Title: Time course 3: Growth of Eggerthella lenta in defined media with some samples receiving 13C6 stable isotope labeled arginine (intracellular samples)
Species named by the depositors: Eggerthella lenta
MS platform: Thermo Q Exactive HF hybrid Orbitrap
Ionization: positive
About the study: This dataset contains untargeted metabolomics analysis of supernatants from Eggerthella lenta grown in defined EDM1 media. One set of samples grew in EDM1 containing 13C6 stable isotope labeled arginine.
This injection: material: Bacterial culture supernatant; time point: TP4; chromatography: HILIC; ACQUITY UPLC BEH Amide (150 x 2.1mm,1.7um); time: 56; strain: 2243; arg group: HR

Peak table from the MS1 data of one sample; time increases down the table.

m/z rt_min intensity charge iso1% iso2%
196.222 4.39 6.1e4 - - -
166.123 4.39 5.9e4 - - -
140.967 4.39 5.8e4 - - -
183.032 4.39 5.5e4 - - -
227.175 4.39 5.0e4 - - -
139.075 4.39 4.3e4 - - -
77.039 4.40 5.5e5 - - -
214.134 4.40 5.0e4 - - -
214.211 4.40 4.4e4 - - -
196.151 4.41 7.6e4 - - -
141.948 4.41 7.0e4 - - -
124.076 4.41 6.9e4 - - -
214.057 4.41 5.7e4 - - -
260.259 4.41 4.7e4 - - -
441.789 4.43 2.1e5 - - -
214.112 4.44 1.7e5 - - -
442.290 4.47 1.2e5 - - -
197.168 4.47 8.8e4 - - -
294.862 4.48 5.9e4 - - -
140.967 4.48 5.4e4 - - -
214.036 4.49 1.4e5 - - -
196.219 4.49 6.2e4 - - -
210.185 4.50 4.5e4 - - -
103.956 4.51 6.4e5 - - -
226.090 4.51 1.3e5 - - -
196.184 4.51 9.8e4 - - -
214.126 4.51 7.7e4 - - -
214.045 4.51 5.1e4 - - -
190.123 4.51 4.8e4 - - -
168.920 4.52 4.5e4 - - -
302.196 4.53 6.3e4 - - -
144.138 4.53 4.4e4 - - -
141.967 4.54 1.8e5 - - -
214.119 4.54 1.0e5 - - -
213.207 4.54 6.9e4 - - -
137.065 4.54 5.8e4 - - -
194.118 4.54 5.7e4 - - -
201.976 4.54 5.5e4 - - -
214.138 4.54 4.9e4 - - -
288.892 4.55 3.2e5 - - -
112.956 4.55 2.3e5 - - -
214.067 4.55 1.9e5 - - -
160.973 4.55 1.7e5 - - -
139.999 4.55 1.3e5 - - -
137.988 4.55 1.1e5 - - -
181.993 4.55 1.1e5 - - -
332.912 4.55 1.1e5 - - -
230.248 4.55 8.8e4 - - -
183.150 4.55 8.1e4 - - -
139.996 4.55 7.5e4 - - -
239.149 4.55 7.1e4 - - -
60.058 4.55 6.6e4 - - -
110.522 4.55 4.6e4 - - -
99.092 4.55 4.3e4 - - -
142.956 4.56 1.2e5 - - -
184.989 4.56 1.1e5 - - -
140.967 4.56 8.4e4 - - -
182.939 4.56 7.4e4 - - -
99.013 4.56 6.4e4 - - -
435.820 4.56 6.2e4 - - -
181.170 4.56 6.0e4 - - -
143.118 4.56 4.7e4 - - -
180.022 4.56 4.6e4 - - -
214.060 4.57 1.0e5 - - -
214.978 4.57 7.4e4 - - -
431.824 4.57 6.5e4 - - -
176.960 4.57 4.8e4 - - -
215.105 4.58 1.0e5 - - -
228.232 4.58 5.1e4 - - -
214.109 4.59 3.1e5 - - -
214.047 4.59 6.5e4 - - -
277.860 4.59 5.2e4 - - -
300.202 4.59 5.0e4 - - -
125.071 4.60 3.2e5 - - -
182.993 4.60 2.6e5 - - -
182.976 4.60 2.4e5 - - -
129.959 4.60 1.9e5 - - -
154.086 4.60 1.6e5 - - -
130.967 4.60 1.5e5 - - -
182.998 4.60 9.9e4 - - -
141.947 4.60 7.4e4 - - -
182.968 4.60 6.4e4 - - -
141.991 4.60 6.2e4 - - -
183.033 4.60 5.5e4 - - -
141.972 4.60 5.0e4 - - -
110.060 4.60 4.3e4 - - -
61.040 4.61 4.3e5 - - -
326.921 4.61 2.9e5 - - -
89.507 4.61 1.4e5 - - -
111.985 4.61 7.9e4 - - -
169.977 4.61 7.3e4 - - -
183.001 4.61 7.2e4 - - -
241.228 4.61 5.7e4 - - -
434.822 4.61 5.5e4 - - -
156.102 4.61 5.3e4 - - -
882.642 4.61 5.3e4 1 61 -
106.050 4.61 5.1e4 - - -
318.193 4.61 4.7e4 - - -
258.886 4.61 4.5e4 - - -
192.160 4.62 5.0e5 1 9 -
113.071 4.62 9.7e4 - - -
313.144 4.62 6.1e4 - - -
214.205 4.62 5.8e4 - - -
881.639 4.62 5.8e4 - - -
404.816 4.62 5.4e4 - - -
304.902 4.62 5.3e4 - - -
130.159 4.62 4.5e5 - - -
100.932 4.62 3.0e5 - - -
330.916 4.62 2.6e5 - - -
214.035 4.62 2.3e5 - - -
196.181 4.62 2.3e5 - - -
214.972 4.62 1.4e5 - - -
364.798 4.62 1.3e5 - - -
215.105 4.62 1.1e5 - - -
419.316 4.62 8.6e4 - - -
198.160 4.62 5.1e4 - - -
144.963 4.62 4.7e4 - - -
313.929 4.62 4.6e4 - - -
142.436 4.62 4.3e4 - - -
317.190 4.63 3.0e5 - - -
105.070 4.63 2.4e5 - - -
214.150 4.63 2.1e5 - - -
143.963 4.63 1.7e5 - - -
392.793 4.63 1.4e5 - - -
868.626 4.63 5.6e4 - - -
126.111 4.63 5.4e4 - - -
218.091 4.63 5.1e4 - - -
140.127 4.63 4.8e4 - - -
214.129 4.64 5.9e4 - - -
98.969 4.66 1.9e5 - - -
183.984 4.66 1.3e5 - - -
144.988 4.66 8.6e4 - - -
178.035 4.66 4.3e4 - - -
77.039 4.67 6.5e5 - - -
264.873 4.67 2.3e5 - - -
274.274 4.67 2.3e5 1 20 -
182.191 4.67 2.1e5 - - -
307.900 4.67 1.1e5 - - -
198.174 4.67 9.1e4 - - -
114.967 4.67 8.0e4 - - -
97.076 4.67 7.6e4 - - -
60.058 4.67 6.8e4 - - -
331.259 4.67 5.0e4 - - -
328.122 4.67 4.8e4 - - -
215.105 4.68 1.1e5 - - -
198.196 4.68 7.9e4 - - -
260.151 4.68 6.1e4 - - -
100.039 4.68 4.8e4 - - -
141.929 4.70 5.5e4 - - -
303.904 4.71 1.3e5 - - -
214.123 4.71 9.8e4 - - -
198.112 4.71 7.5e4 - - -
438.379 4.71 4.5e4 - - -
536.728 4.71 4.5e4 - - -
309.895 4.71 4.4e4 - - -
214.070 4.72 3.4e5 - - -
214.146 4.72 3.2e5 - - -
329.919 4.72 2.1e5 - - -
214.060 4.72 1.2e5 - - -
160.970 4.72 1.2e5 - - -
196.184 4.72 9.1e4 - - -
141.948 4.72 8.8e4 - - -
182.970 4.72 7.3e4 - - -
196.152 4.72 7.0e4 - - -
233.122 4.72 6.1e4 - - -
177.980 4.72 4.6e4 - - -
306.902 4.73 7.5e4 - - -
244.867 4.73 7.2e4 - - -
213.974 4.73 4.7e4 - - -
133.960 4.73 4.3e4 - - -
141.965 4.74 2.7e5 - - -
214.112 4.74 2.2e5 - - -
141.954 4.74 2.2e5 - - -
538.723 4.74 1.2e5 - - -
198.196 4.74 9.7e4 - - -
182.977 4.75 2.2e5 - - -
214.116 4.75 1.2e5 - - -
158.024 4.75 1.0e5 - - -
183.030 4.75 7.1e4 - - -
111.968 4.76 2.4e5 - - -
146.081 4.76 1.2e5 - - -
134.081 4.76 1.2e5 - - -
196.156 4.76 1.1e5 - - -
115.964 4.76 9.3e4 - - -
197.168 4.76 8.6e4 - - -
214.057 4.76 7.0e4 - - -
420.277 4.76 4.4e4 - - -
227.220 4.76 4.4e4 - - -
246.862 4.77 6.0e5 - - -
285.894 4.77 5.9e5 - - -
95.974 4.77 4.9e5 - - -
289.889 4.77 4.3e5 - - -
100.932 4.77 3.3e5 - - -
433.820 4.77 3.0e5 - - -
359.819 4.77 2.5e5 - - -
96.961 4.77 1.6e5 - - -
88.932 4.77 1.5e5 - - -
157.170 4.77 9.7e4 - - -
246.243 4.77 8.7e4 - - -
248.863 4.77 7.1e4 - - -
